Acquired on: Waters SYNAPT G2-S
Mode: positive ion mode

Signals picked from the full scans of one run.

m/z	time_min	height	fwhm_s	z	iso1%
257.047	5.14	5.5e2	8	-	-
480.142	5.14	5.3e2	8	-	-
411.197	5.14	4.9e2	10	-	-
212.050	5.14	4.9e2	9	-	-
139.007	5.14	4.4e2	7	-	-
258.170	5.14	4.3e2	6	-	-
291.119	5.14	4.3e2	7	-	-
265.141	5.16	1.2e3	13	-	-
541.163	5.16	1.1e3	8	1	29
153.023	5.16	7.9e2	9	-	-
280.152	5.18	8.7e3	5	1	13
165.127	5.18	2.0e3	5	1	15
147.117	5.18	1.5e3	8	-	-
302.133	5.18	1.4e3	4	-	-
205.121	5.18	1.0e3	5	-	-
123.117	5.18	1.0e3	5	-	-
105.070	5.18	6.5e2	7	-	-
194.154	5.18	5.8e2	4	-	-
209.136	5.18	4.6e2	8	-	-
302.109	5.18	4.2e2	9	-	-
172.097	5.19	1.4e3	5	-	-
209.116	5.19	1.3e3	15	-	-
498.237	5.19	1.2e3	4	-	-
121.101	5.19	1.1e3	8	-	-
184.097	5.19	8.1e2	4	-	-
221.115	5.19	5.4e2	9	-	-
296.126	5.19	4.4e2	3	-	-
374.253	5.21	1.0e3	5	-	-
527.169	5.21	8.1e2	5	1	35
415.193	5.21	6.3e2	4	-	-
271.097	5.21	4.7e2	4	-	-
287.125	5.24	7.2e2	5	-	-
307.057	5.26	3.3e3	5	-	-
317.100	5.26	6.8e2	4	-	-
254.175	5.26	6.7e2	4	-	-
144.992	5.26	6.4e2	11	-	-
273.075	5.26	5.2e2	21	-	-
200.128	5.28	1.5e3	4	-	-
391.224	5.28	8.6e2	4	-	-
455.224	5.28	8.5e2	4	-	-
362.199	5.30	3.3e3	4	-	-
267.156	5.30	9.6e2	6	-	-
297.147	5.30	9.6e2	8	-	-
308.146	5.31	1.5e3	5	-	-
268.154	5.31	7.3e2	11	-	-
286.163	5.31	5.3e2	8	-	-
263.163	5.31	4.8e2	4	-	-
292.152	5.31	4.3e2	5	-	-
227.200	5.33	5.3e3	4	-	-
443.226	5.33	3.9e3	3	-	-
403.232	5.33	3.6e3	4	1	29
185.117	5.33	5.7e2	4	-	-
121.101	5.35	8.3e3	4	-	-
267.136	5.35	3.5e3	4	-	-
123.117	5.35	2.2e3	4	-	-
119.086	5.35	2.0e3	4	-	-
107.086	5.35	1.6e3	6	-	-
133.101	5.35	1.6e3	4	-	-
235.188	5.35	1.5e3	4	-	-
105.070	5.35	1.5e3	6	-	-
125.096	5.35	1.4e3	8	-	-
137.133	5.35	1.3e3	4	-	-
135.117	5.35	1.3e3	4	-	-
139.112	5.35	1.3e3	4	-	-
461.249	5.35	8.6e2	5	-	-
137.096	5.35	8.2e2	8	-	-
345.150	5.35	6.1e2	7	-	-
267.206	5.35	5.7e2	6	-	-
253.143	5.35	5.3e2	7	-	-
241.075	5.36	2.1e3	6	-	-
225.110	5.38	4.4e3	5	-	-
563.126	5.38	8.3e2	6	-	-
230.118	5.38	7.6e2	6	-	-
200.128	5.41	4.2e3	5	1	15
339.053	5.41	3.9e3	12	1	16
301.071	5.41	3.1e3	6	-	-
249.149	5.41	2.1e3	5	-	-
275.091	5.41	1.3e3	9	-	-
225.147	5.41	5.8e2	5	-	-
251.128	5.43	2.5e3	5	-	-
291.120	5.43	1.9e3	5	-	-
221.152	5.43	1.0e3	7	-	-
273.076	5.43	9.6e2	4	-	-
147.117	5.43	9.4e2	28	-	-
213.022	5.43	9.3e2	11	-	-
269.138	5.43	7.8e2	4	-	-
247.134	5.44	2.5e3	8	-	-
385.221	5.44	1.9e3	6	-	-
431.171	5.44	8.2e2	5	-	-
181.122	5.44	6.7e2	6	-	-
137.060	5.44	6.0e2	24	-	-
229.124	5.44	5.7e2	7	-	-
149.060	5.46	2.7e3	5	-	-
527.054	5.46	1.0e3	7	-	-
294.169	5.46	1.0e3	7	-	-
253.177	5.46	6.2e2	8	-	-
417.304	5.48	8.9e2	4	-	-
310.162	5.50	2.5e3	3	-	-
270.170	5.50	2.4e3	4	-	-
372.167	5.50	2.1e3	7	-	-
198.113	5.50	9.9e2	7	-	-
727.360	5.50	9.3e2	4	-	-
367.021	5.50	8.2e2	20	-	-
361.005	5.51	3.2e3	16	-	-
266.137	5.51	2.0e3	5	-	-
224.165	5.51	6.7e2	6	-	-
263.163	5.51	5.1e2	7	-	-
277.142	5.51	4.7e2	5	-	-
1007.429	5.53	1.8e3	6	-	-
1007.766	5.53	1.0e3	3	-	-
297.143	5.53	7.4e2	5	-	-
229.143	5.53	5.4e2	4	-	-
278.136	5.55	6.5e3	5	-	-
123.044	5.55	4.5e3	19	1	11
238.144	5.55	4.2e3	3	1	15
209.115	5.55	2.4e3	4	-	-
135.117	5.55	1.9e3	5	-	-
163.112	5.55	1.6e3	4	-	-
421.037	5.55	1.3e3	15	-	-
247.090	5.55	1.2e3	4	-	-
265.083	5.55	1.1e3	10	-	-
382.995	5.55	4.5e2	13	-	-
235.133	5.56	2.4e3	4	-	-
237.148	5.56	1.5e3	4	-	-
193.121	5.56	1.4e3	5	-	-
372.237	5.56	1.1e3	7	-	-
362.008	5.56	8.8e2	10	-	-
209.154	5.56	7.1e2	8	-	-
243.101	5.58	6.5e3	12	1	17
207.138	5.58	2.5e3	4	-	-
240.159	5.58	2.1e3	4	-	-
107.049	5.58	1.9e3	13	-	-
133.065	5.58	1.7e3	13	-	-
225.148	5.58	1.6e3	3	-	-
161.133	5.58	9.6e2	14	-	-
169.123	5.58	9.1e2	4	-	-
121.065	5.58	5.5e2	4	-	-
254.175	5.60	1.6e3	6	-	-
189.127	5.60	1.3e3	8	-	-
179.143	5.60	5.7e2	10	-	-
151.112	5.62	1.8e3	6	-	-
358.259	5.62	7.8e2	8	-	-
191.106	5.62	5.5e2	13	-	-
301.070	5.63	3.9e3	5	-	-
195.174	5.63	1.3e3	7	-	-
253.142	5.63	1.1e3	10	-	-
163.149	5.63	8.2e2	6	-	-
287.055	5.63	5.5e2	10	-	-
400.268	5.65	1.3e3	6	-	-
179.107	5.65	6.0e2	9	-	-
201.128	5.65	5.8e2	9	-	-
233.117	5.65	5.1e2	19	-	-
177.164	5.68	6.3e3	5	1	15
181.086	5.68	6.0e3	8	-	-
239.164	5.68	3.9e3	5	-	-
251.163	5.68	3.6e3	5	-	-
209.117	5.68	3.2e3	5	-	-
397.218	5.68	2.5e3	4	-	-
135.080	5.68	2.3e3	5	-	-
235.168	5.68	1.9e3	8	-	-
413.213	5.68	1.7e3	6	-	-
427.169	5.68	1.7e3	5	-	-
149.096	5.68	1.7e3	8	-	-
107.086	5.68	1.3e3	14	-	-
277.142	5.68	8.2e2	8	-	-
297.145	5.68	7.5e2	12	-	-
173.133	5.68	6.7e2	16	-	-
159.117	5.68	6.7e2	20	-	-
145.101	5.68	6.7e2	20	-	-
293.136	5.68	6.6e2	21	-	-
201.164	5.68	6.4e2	6	-	-
175.112	5.68	5.5e2	7	-	-
131.086	5.68	4.8e2	11	-	-
447.092	5.68	4.6e2	9	-	-
217.123	5.68	4.2e2	20	-	-
121.101	5.70	3.9e3	5	-	-
441.208	5.70	2.9e3	5	-	-
193.158	5.70	2.3e3	5	-	-
175.148	5.70	1.9e3	10	-	-
275.126	5.70	5.6e2	10	-	-
257.174	5.71	2.7e3	6	-	-
200.092	5.71	2.4e3	4	-	-
325.199	5.71	2.1e3	3	-	-
266.136	5.73	5.6e3	5	-	-
226.144	5.73	2.4e3	5	-	-
127.112	5.73	1.6e3	5	-	-
263.164	5.73	1.4e3	9	-	-
368.242	5.73	1.0e3	6	-	-
293.041	5.73	9.1e2	10	-	-
297.167	5.73	8.8e2	8	-	-
231.138	5.73	7.9e2	12	-	-
293.174	5.73	5.4e2	4	-	-
315.086	5.75	2.2e3	4	-	-
203.143	5.75	1.5e3	5	-	-
133.101	5.75	1.4e3	16	-	-
323.183	5.75	9.2e2	4	-	-
191.143	5.75	7.2e2	24	-	-
292.153	5.75	5.7e2	8	-	-
351.016	5.76	7.8e3	9	1	18
109.101	5.76	3.8e3	3	-	-
